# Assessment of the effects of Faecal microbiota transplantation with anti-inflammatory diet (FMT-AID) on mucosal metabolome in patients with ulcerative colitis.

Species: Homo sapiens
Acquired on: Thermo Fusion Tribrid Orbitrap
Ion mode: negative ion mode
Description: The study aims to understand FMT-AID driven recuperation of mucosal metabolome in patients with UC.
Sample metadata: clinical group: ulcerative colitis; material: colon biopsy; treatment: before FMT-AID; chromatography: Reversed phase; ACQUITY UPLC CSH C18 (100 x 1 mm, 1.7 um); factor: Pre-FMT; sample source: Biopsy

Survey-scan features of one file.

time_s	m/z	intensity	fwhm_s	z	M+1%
72	316.9813	8.2e4	44	-	-
72	161.0263	6.0e4	25	-	-
72	152.9958	5.4e4	37	-	-
72	197.8027	3.3e4	27	-	-
72	209.9940	2.9e4	16	-	-
72	318.9784	2.8e4	34	-	-
72	80.9167	1.9e4	30	-	-
72	160.0299	1.4e4	18	-	-
72	271.9945	1.2e4	9	-	-
72	383.8876	1.2e4	25	-	-
72	320.8927	9.0e3	18	-	-
74	217.8834	3.3e4	18	-	-
74	89.0151	3.1e4	14	-	-
74	114.0243	2.9e4	16	-	-
74	173.5385	2.7e4	23	-	-
74	211.8940	2.2e4	16	-	-
74	159.8600	1.8e4	16	-	-
74	251.8631	1.7e4	25	-	-
74	199.7743	1.4e4	21	-	-
74	249.8661	1.3e4	25	-	-
74	122.8941	1.2e4	53	-	-
74	224.8428	1.2e4	23	-	-
74	156.9673	1.2e4	12	-	-
74	188.8661	1.1e4	25	-	-
74	318.7045	9.2e3	20	-	-
74	290.9452	8.7e3	11	-	-
76	125.0010	3.0e4	21	-	-
76	241.7580	2.1e4	25	-	-
76	256.9966	1.8e4	44	-	-
76	78.9187	1.6e4	35	-	-
76	366.0576	1.5e4	9	-	-
76	144.0302	1.2e4	50	-	-
76	166.8349	7.4e3	7	-	-
77	208.9536	4.1e4	27	-	-
77	157.8628	3.9e4	53	-	-
77	212.8870	2.4e4	25	-	-
77	169.8994	1.5e4	25	-	-
77	243.7553	1.5e4	25	-	-
77	239.7605	1.4e4	21	-	-
77	214.8841	1.4e4	27	-	-
77	80.9826	1.1e4	41	-	-
79	223.8316	5.1e4	42	-	-
79	274.8874	2.9e4	23	-	-
79	275.8896	1.9e4	23	-	-
79	173.5399	1.9e4	16	-	-
79	260.9252	1.5e4	21	-	-
79	297.9187	1.1e4	21	-	-
79	222.8424	1.1e4	27	-	-
79	262.7646	8.9e3	16	-	-
79	314.7106	7.2e3	12	-	-
79	172.0615	6.9e3	9	-	-
81	208.9832	4.2e4	23	-	-
81	270.9540	1.6e4	20	-	-
81	361.8766	1.2e4	23	-	-
81	270.8675	1.0e4	11	-	-
81	207.0683	7.5e3	12	-	-
83	216.8989	3.7e4	41	-	-
83	96.9713	2.5e4	11	-	-
83	336.8876	2.3e4	14	-	-
83	318.9967	1.8e4	23	-	-
83	136.9176	1.6e4	37	-	-
83	316.7073	1.4e4	30	-	-
83	283.8349	1.3e4	14	-	-
83	161.9136	1.2e4	21	-	-
83	198.8882	9.0e3	14	-	-
84	216.9191	2.8e4	32	-	-
84	259.0309	1.9e4	27	-	-
84	126.9049	1.8e4	30	-	-
84	314.8966	1.6e4	20	-	-
84	297.7335	1.1e4	36	-	-
84	260.7675	1.1e4	34	-	-
84	159.9391	1.0e4	28	-	-
84	172.9857	9.8e3	12	-	-
84	281.8459	7.6e3	14	-	-
84	276.8844	7.5e3	9	-	-
86	249.0033	9.8e4	12	-	-
86	164.9570	7.2e4	20	-	-
86	231.8634	3.5e4	20	-	-
86	241.8923	2.3e4	20	-	-
86	181.9473	1.9e4	21	-	-
86	152.0231	1.8e4	11	-	-
86	270.9852	1.8e4	12	-	-
86	218.8960	1.6e4	28	-	-
86	233.8604	1.4e4	9	-	-
86	96.9718	1.2e4	12	-	-
86	250.9517	1.2e4	7	-	-
86	316.8540	1.0e4	9	-	-
86	357.9397	7.8e3	9	-	-
86	287.0523	7.0e3	9	-	-
88	154.9751	2.8e4	184	-	-
88	347.9109	1.5e4	28	-	-
88	239.9130	1.4e4	20	-	-
88	214.0218	1.3e4	7	-	-
88	272.0179	1.1e4	7	-	-
88	82.9540	1.0e4	23	-	-
90	157.0118	6.7e4	11	-	-
90	223.9182	4.0e4	25	-	-
90	148.9800	3.4e4	25	-	-
90	233.9470	3.1e4	11	-	-
90	197.8384	2.9e4	48	-	-
